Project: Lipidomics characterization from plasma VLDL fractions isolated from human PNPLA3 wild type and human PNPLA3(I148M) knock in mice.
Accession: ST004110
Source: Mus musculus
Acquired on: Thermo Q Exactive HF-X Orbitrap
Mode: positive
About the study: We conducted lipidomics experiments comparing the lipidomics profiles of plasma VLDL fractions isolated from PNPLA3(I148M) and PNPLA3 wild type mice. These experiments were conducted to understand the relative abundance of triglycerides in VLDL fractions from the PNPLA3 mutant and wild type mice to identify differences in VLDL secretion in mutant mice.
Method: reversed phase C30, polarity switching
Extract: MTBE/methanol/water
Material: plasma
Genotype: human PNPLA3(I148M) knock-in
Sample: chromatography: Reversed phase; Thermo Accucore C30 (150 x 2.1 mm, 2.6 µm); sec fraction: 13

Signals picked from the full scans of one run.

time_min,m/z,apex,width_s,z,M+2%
12.24,210.085,1.9e5,6,-,-
12.24,240.145,1.9e5,515,-,-
12.24,323.146,1.7e5,44,-,-
12.24,999.872,1.7e5,6,-,-
12.24,323.183,1.6e5,71,-,-
12.24,268.140,1.5e5,407,-,-
12.24,254.161,1.4e5,323,-,-
12.24,214.050,1.4e5,11,-,-
12.24,309.167,1.4e5,53,-,-
12.24,256.087,1.3e5,21,-,-
12.24,269.211,1.1e5,7,-,-
12.24,301.488,1.1e5,5,-,-
12.24,279.144,1.0e5,5,-,-
12.26,237.096,4.1e5,10,-,-
12.26,325.162,3.1e5,21,-,-
12.26,339.139,3.0e5,11,-,-
12.26,546.489,2.6e5,9,-,-
12.26,268.102,2.6e5,10,-,-
12.26,999.290,2.3e5,6,1,-
12.26,839.793,2.1e5,17,-,-
12.26,265.127,2.1e5,5,-,-
12.26,282.117,1.9e5,10,-,-
12.26,375.389,1.8e5,5,-,-
12.26,339.051,1.8e5,7,-,-
12.26,248.135,1.7e5,75,-,-
12.26,506.513,1.7e5,7,-,-
12.26,265.166,1.6e5,83,-,-
12.26,265.202,1.6e5,29,-,-
12.26,291.254,1.5e5,12,-,-
12.26,313.198,1.5e5,316,-,-
12.26,240.181,1.5e5,173,-,-
12.26,293.172,1.4e5,38,-,-
12.26,708.573,1.4e5,12,-,-
12.26,240.108,1.4e5,5,-,-
12.26,478.482,1.3e5,9,-,-
12.26,251.125,1.3e5,52,-,-
12.26,386.342,1.2e5,6,-,-
12.27,223.070,2.9e5,13,-,-
12.27,755.678,2.8e5,30,-,-
12.27,381.150,2.5e5,10,-,-
12.27,754.723,2.5e5,22,-,-
12.27,224.954,2.2e5,25,-,-
12.27,717.614,1.4e5,66,-,-
12.27,311.144,1.4e5,9,-,-
12.27,337.160,1.4e5,10,-,-
12.27,679.635,1.4e5,55,-,-
12.27,318.300,1.3e5,11,-,-
12.27,287.147,1.3e5,54,-,-
12.27,212.176,1.2e5,7,-,-
12.27,437.194,1.1e5,8,-,-
12.27,409.255,1.1e5,11,-,-
12.27,240.153,1.0e5,29,-,-
12.29,710.617,3.5e5,29,-,-
12.29,213.110,2.8e5,354,-,-
12.29,331.113,2.5e5,59,-,-
12.29,736.635,2.3e5,4,-,-
12.29,815.717,2.2e5,18,-,-
12.29,266.173,2.1e5,29,-,-
12.29,339.178,2.1e5,67,-,-
12.29,224.176,2.0e5,308,-,-
12.29,341.193,2.0e5,37,-,-
12.29,210.180,1.8e5,144,-,-
12.29,707.644,1.8e5,5,-,-
12.29,751.633,1.5e5,16,-,-
12.29,262.238,1.1e5,18,-,-
12.30,798.720,3.7e5,12,-,-
12.30,742.660,2.8e5,8,-,-
12.30,551.241,2.0e5,15,-,-
12.30,785.689,1.9e5,8,-,-
12.30,272.155,1.8e5,49,-,-
12.30,268.176,1.8e5,302,-,-
12.30,297.204,1.7e5,81,-,-
12.30,337.235,1.6e5,152,-,-
12.30,749.725,1.6e5,24,-,-
12.30,297.167,1.5e5,232,-,-
12.30,307.249,1.3e5,40,-,-
12.31,353.155,3.2e5,13,-,-
12.31,786.684,2.7e5,9,-,-
12.31,750.723,1.9e5,22,-,-
12.31,226.130,1.8e5,181,-,-
12.31,232.155,1.7e5,285,-,-
12.33,753.720,4.0e5,23,-,-
12.33,875.756,2.1e5,6,-,-
12.33,741.555,2.1e5,5,-,-
12.33,786.525,2.0e5,9,-,-
12.33,346.333,1.9e5,7,-,-
12.33,550.539,1.7e5,53,-,-
12.33,725.724,1.5e5,5,-,-
12.33,595.524,1.1e5,37,-,-
12.34,814.715,3.8e5,17,-,-
12.34,725.689,3.4e5,8,1,-
12.34,374.303,2.0e5,67,-,-
12.34,780.511,1.8e5,5,-,-
12.34,414.270,1.8e5,11,-,-
12.34,541.451,1.8e5,16,-,-
12.34,345.189,1.4e5,50,-,-
12.34,431.217,1.4e5,5,-,-
12.34,339.214,1.2e5,47,-,-
12.34,369.298,1.2e5,6,-,-
12.36,732.549,2.2e5,45,-,-
12.36,799.723,1.7e5,18,-,-
12.36,390.298,1.4e5,11,-,-
12.36,542.427,1.4e5,46,-,-
12.36,756.681,1.3e5,28,-,-
12.36,645.499,1.0e5,44,-,-
12.38,265.239,1.9e5,110,-,-
12.38,237.134,1.6e5,63,-,-
12.38,323.219,1.4e5,45,-,-
12.38,452.358,1.3e5,37,-,-
12.38,231.135,1.3e5,48,-,-
12.38,207.149,1.2e5,24,-,-
12.38,321.204,1.0e5,17,-,-
12.38,225.196,1.0e5,12,-,-
12.38,378.321,9.9e4,7,-,-
12.39,260.135,1.5e5,35,-,-
12.40,739.596,3.7e5,12,1,-
12.40,343.045,1.3e5,46,-,-
12.40,209.165,1.2e5,45,-,-
12.40,227.212,9.9e4,8,-,-
12.42,267.193,1.4e5,45,-,-
12.42,229.105,1.0e5,44,-,-
12.42,266.223,9.6e4,15,-,-
12.43,230.175,1.2e5,27,-,-
12.43,338.217,1.2e5,20,-,-
12.43,240.171,1.2e5,8,-,-
12.45,353.193,1.2e5,28,-,-
12.46,344.176,1.9e5,92,-,-
12.46,226.099,1.2e5,16,-,-
12.46,364.306,9.8e4,34,-,-
12.48,238.166,1.1e5,21,-,-
12.51,211.181,1.7e5,163,-,-
12.52,224.150,1.4e5,52,-,-
12.52,343.224,1.2e5,13,-,-
12.52,309.131,1.1e5,27,-,-
12.52,294.228,1.0e5,20,-,-
12.52,393.335,9.8e4,13,-,-
12.54,356.909,1.2e5,40,-,-
12.54,321.264,1.1e5,7,-,-
12.54,331.209,1.1e5,18,-,-
12.55,204.160,1.3e5,45,-,-
12.55,235.192,1.0e5,24,-,-
12.57,218.108,1.2e5,36,-,-
12.57,266.148,9.9e4,22,-,-
12.60,785.580,1.1e5,8,-,-
12.61,245.172,1.5e5,39,-,-
12.61,689.524,1.1e5,7,-,-
12.63,304.249,2.2e5,289,-,-
12.66,207.086,1.4e5,44,-,-
12.66,245.136,1.1e5,17,-,-
12.66,239.080,1.0e5,43,-,-
12.66,263.187,1.0e5,12,-,-
12.67,227.101,1.3e5,20,-,-
12.69,328.254,2.6e5,254,-,-
12.69,457.277,1.9e5,46,-,-
12.69,290.234,1.5e5,230,-,-
12.69,652.571,1.3e5,15,-,-
12.69,270.156,1.1e5,21,-,-
12.69,241.070,1.1e5,30,-,-
12.69,356.286,1.0e5,28,-,-
12.70,263.125,2.4e5,50,-,-
12.70,790.589,1.4e5,48,-,-
12.70,227.212,1.2e5,12,-,-
12.70,295.249,1.0e5,25,-,-
12.73,341.266,2.5e5,45,-,-
12.73,651.567,2.4e5,25,-,-
12.73,717.615,1.2e5,29,-,-
12.73,629.504,1.2e5,40,-,-
12.75,207.124,2.7e5,396,-,-
12.75,276.107,2.0e5,62,-,-
12.75,487.361,1.3e5,16,-,-
12.75,318.300,9.7e4,12,-,-
12.76,294.939,1.2e5,39,-,-
12.78,255.106,4.2e5,40,-,-
12.78,240.171,1.1e5,19,-,-
12.81,214.180,1.3e5,36,-,-
12.81,266.223,1.1e5,18,-,-
12.82,280.097,1.6e5,32,-,-
12.82,780.552,1.5e5,12,-,-
12.82,210.160,1.4e5,47,-,-
12.82,465.397,1.3e5,12,-,-
12.84,425.287,1.6e5,46,-,-
12.84,405.126,1.5e5,40,-,-
12.84,415.212,1.5e5,45,-,-
12.84,251.223,1.4e5,5,-,-
12.84,294.228,1.3e5,19,-,-
12.84,214.050,1.2e5,36,-,-
12.84,344.047,1.2e5,41,-,-
12.84,429.319,1.1e5,29,-,-
12.85,227.187,2.3e5,157,-,-
12.85,360.363,1.7e5,12,-,-
12.85,308.243,1.3e5,47,-,-
12.85,355.245,1.1e5,11,-,-
12.87,721.622,1.2e5,17,-,-
12.87,220.935,1.2e5,30,-,-
12.87,230.175,1.0e5,15,-,-
12.88,223.119,2.2e5,288,-,-
12.88,331.032,1.3e5,37,-,-
12.88,265.177,1.0e5,35,-,-
12.90,709.518,2.0e5,16,-,-
12.90,778.556,1.4e5,9,-,-
12.90,683.491,1.3e5,11,-,-
12.90,295.224,1.2e5,42,-,-
12.90,295.213,1.1e5,38,-,-
12.90,226.099,9.7e4,10,-,-
12.91,293.172,1.3e5,38,-,-
12.91,747.567,1.2e5,25,-,-
12.91,305.157,1.0e5,8,-,-
12.93,833.571,3.2e5,17,1,-
12.93,765.538,1.3e5,15,1,-
12.93,235.192,1.1e5,6,-,-
12.93,224.952,1.0e5,30,-,-
12.94,736.507,3.2e5,19,-,-
12.94,265.004,1.7e5,38,-,-
12.94,476.307,1.1e5,31,-,-
12.94,266.139,1.0e5,10,-,-
12.96,725.521,2.1e5,21,-,-
12.96,202.138,1.7e5,47,-,-
12.96,722.502,1.6e5,14,-,-
12.96,369.298,1.5e5,41,-,-
12.96,730.683,1.2e5,6,-,-
12.96,270.156,1.2e5,11,-,-
12.96,216.160,9.8e4,4,-,-
12.97,699.641,1.9e5,18,1,-
12.99,733.508,2.5e5,28,1,-
12.99,241.070,1.3e5,7,-,-
12.99,222.135,1.1e5,45,-,-
12.99,607.392,1.0e5,8,-,-
12.99,295.249,1.0e5,9,-,-
13.00,708.512,3.7e5,17,-,-
13.00,497.425,1.4e5,22,-,-
13.00,702.414,1.3e5,14,-,-
13.00,313.162,1.3e5,51,-,-
13.00,251.223,1.1e5,5,-,-
13.00,750.525,1.1e5,5,-,-
13.01,802.499,2.8e5,18,-,-
13.01,257.172,1.5e5,48,-,-
13.01,728.470,1.1e5,10,-,-
13.01,291.254,1.1e5,8,-,-
13.01,219.086,1.0e5,7,-,-
13.01,305.029,1.0e5,5,-,-
13.03,248.124,1.6e5,45,-,-
13.03,665.601,1.3e5,8,-,-
13.03,280.176,1.2e5,49,-,-
13.04,737.511,2.3e5,17,-,-
13.04,793.545,1.6e5,14,-,-
13.04,506.513,1.0e5,19,-,-
13.06,277.069,1.5e5,44,-,-
13.06,240.153,1.3e5,20,-,-
13.06,307.188,1.2e5,10,-,-
13.07,601.472,1.6e5,46,-,-
13.07,227.100,1.3e5,7,-,-
13.07,238.166,1.0e5,15,-,-
13.09,721.508,3.2e5,14,-,-
13.09,776.547,3.2e5,19,-,-
13.09,701.411,2.5e5,21,-,-
13.09,770.691,2.2e5,23,-,-
13.09,819.555,2.1e5,18,-,-
13.09,277.141,1.9e5,196,-,-
13.09,338.217,1.5e5,25,-,-
13.09,283.188,1.5e5,60,-,-
13.09,392.288,1.4e5,45,-,-
13.10,727.466,4.2e5,19,-,-
13.10,705.639,3.7e5,36,-,-
13.10,786.685,2.9e5,15,-,-
13.10,466.405,2.2e5,46,-,-
13.10,267.218,1.9e5,67,-,-
13.10,408.333,1.8e5,31,-,-
13.10,279.182,1.7e5,178,-,-
13.10,210.099,1.6e5,5,-,-
13.10,213.171,1.4e5,44,-,-
13.10,546.286,1.4e5,7,-,-
13.10,244.141,1.4e5,44,-,-
13.12,743.677,3.3e5,12,-,-
13.12,425.367,2.0e5,100,-,-
13.12,228.117,1.6e5,47,-,-
13.12,245.136,1.6e5,10,-,-
13.12,212.176,1.3e5,8,-,-
13.13,725.689,3.6e5,13,-,-
13.13,226.012,2.4e5,10,-,-
13.13,745.692,2.0e5,12,-,-
13.13,533.541,1.7e5,36,-,-
13.13,241.130,1.6e5,270,-,-
13.13,512.302,1.5e5,17,-,-
13.13,706.595,1.4e5,12,-,-
13.13,339.052,1.2e5,17,-,-
13.15,753.739,3.6e5,9,-,-
13.15,911.572,3.2e5,12,1,-
13.15,806.577,2.5e5,7,-,-
13.15,430.364,1.7e5,91,-,-
13.16,1141.408,3.6e5,4,-,-
13.16,891.654,3.3e5,4,-,-
13.16,1152.403,2.9e5,5,-,-
13.17,797.651,3.8e5,6,-,-
13.17,513.420,2.0e5,36,-,-
13.17,859.761,1.9e5,20,-,-
13.19,753.985,3.8e5,7,-,-
13.19,474.391,3.6e5,10,-,-
13.19,315.178,3.6e5,545,-,-
13.19,224.953,3.2e5,12,-,-
13.19,726.613,2.2e5,16,-,-
13.19,244.141,1.9e5,19,-,-
13.20,667.663,1.8e5,23,-,-
13.20,409.255,1.8e5,5,-,-
13.20,297.167,1.8e5,14,-,-
13.20,761.677,1.6e5,23,-,-
13.22,759.673,4.0e5,14,-,-
13.22,211.093,2.3e5,29,-,-
13.22,802.500,2.0e5,12,-,-
13.22,709.692,1.8e5,3,-,-
13.22,266.173,1.7e5,18,-,-
13.22,751.636,1.7e5,9,-,-
13.22,601.470,1.4e5,6,-,-
13.23,223.070,3.8e5,12,-,-
13.23,339.178,2.2e5,439,-,-
13.23,281.172,1.8e5,292,-,-
13.23,679.636,1.7e5,12,-,-
13.23,275.278,1.3e5,55,-,-
13.25,746.563,2.6e5,273,-,-
13.25,266.148,1.6e5,31,-,-
13.26,722.591,3.6e5,20,-,-
13.26,680.578,3.2e5,29,-,-
13.26,230.248,2.2e5,221,-,-
13.26,313.162,1.7e5,185,-,-
13.26,203.150,1.5e5,103,-,-
13.26,207.149,1.3e5,66,-,-
13.26,281.160,1.1e5,13,-,-
13.28,760.668,3.6e5,13,-,-
13.28,735.638,2.2e5,11,-,-
13.28,267.157,1.7e5,74,-,-
13.28,766.717,1.2e5,6,-,-
13.28,246.121,1.1e5,5,-,-
13.28,353.936,9.9e4,9,-,-
13.29,714.658,1.4e5,10,-,-
13.29,353.230,1.2e5,9,-,-
13.29,217.120,1.1e5,3,-,-
13.29,253.083,9.9e4,9,-,-
13.31,295.213,1.6e5,31,-,-
13.31,243.020,1.1e5,12,-,-
13.31,216.160,1.1e5,14,-,-
13.31,240.171,1.1e5,9,-,-
13.32,315.123,1.8e5,42,-,-
13.32,240.190,1.2e5,87,-,-
13.32,204.124,1.1e5,11,-,-
13.32,293.197,1.1e5,9,-,-
13.34,713.656,2.4e5,14,-,-
13.34,536.614,2.3e5,8,-,-
13.34,338.108,2.1e5,105,-,-
13.34,331.209,1.4e5,5,-,-
13.34,333.240,1.4e5,168,-,-
13.34,211.144,1.2e5,9,-,-
13.34,562.541,1.1e5,7,-,-
13.34,259.152,1.1e5,9,-,-
13.34,337.198,9.8e4,19,-,-
13.36,429.319,1.4e5,64,-,-
13.36,665.600,1.4e5,19,-,-
13.36,228.146,1.3e5,106,-,-
13.36,229.105,1.2e5,21,-,-
13.36,496.385,1.2e5,22,-,-
13.36,302.305,1.2e5,25,-,-
13.37,274.202,1.7e5,214,-,-
13.37,541.451,1.6e5,223,-,-
13.37,494.477,1.5e5,78,-,-
13.37,343.045,1.2e5,60,-,-
13.37,295.249,1.1e5,41,-,-
13.37,208.133,9.8e4,6,-,-
13.38,682.542,1.6e5,6,-,-
13.38,323.219,1.4e5,66,-,-
13.38,279.158,1.3e5,18,-,-
13.38,335.219,1.2e5,14,-,-
13.38,413.324,1.1e5,5,-,-
13.40,1072.309,1.6e5,5,1,91
13.40,679.636,1.1e5,5,-,-
13.40,629.504,1.1e5,10,-,-
13.40,321.204,1.0e5,9,-,-
13.41,220.935,1.3e5,39,-,-
13.45,277.202,1.1e5,6,-,-
13.45,241.070,1.0e5,10,-,-
13.45,266.139,9.8e4,12,-,-
13.46,668.618,2.3e5,15,-,-
13.46,275.124,2.0e5,70,-,-
13.46,311.256,1.2e5,48,-,-
13.46,293.209,1.1e5,65,-,-
13.46,551.241,9.7e4,5,-,-
13.48,570.548,1.2e5,7,-,-
13.48,263.187,1.1e5,11,-,-
13.48,568.568,1.0e5,7,-,-
13.48,225.196,9.8e4,40,-,-
13.49,733.549,2.9e5,9,-,-
13.49,710.562,2.7e5,7,-,-
13.49,331.209,1.1e5,27,-,-
13.49,265.177,9.7e4,6,-,-
13.51,356.910,1.6e5,72,-,-
13.51,230.175,1.2e5,9,-,-
13.51,309.167,1.1e5,12,-,-
13.51,296.208,1.0e5,18,-,-
13.52,732.548,1.7e5,284,-,-
13.54,291.254,1.2e5,60,-,-
13.54,272.186,1.1e5,10,-,-
13.55,276.119,2.9e5,414,-,-
13.55,780.636,2.8e5,16,-,-
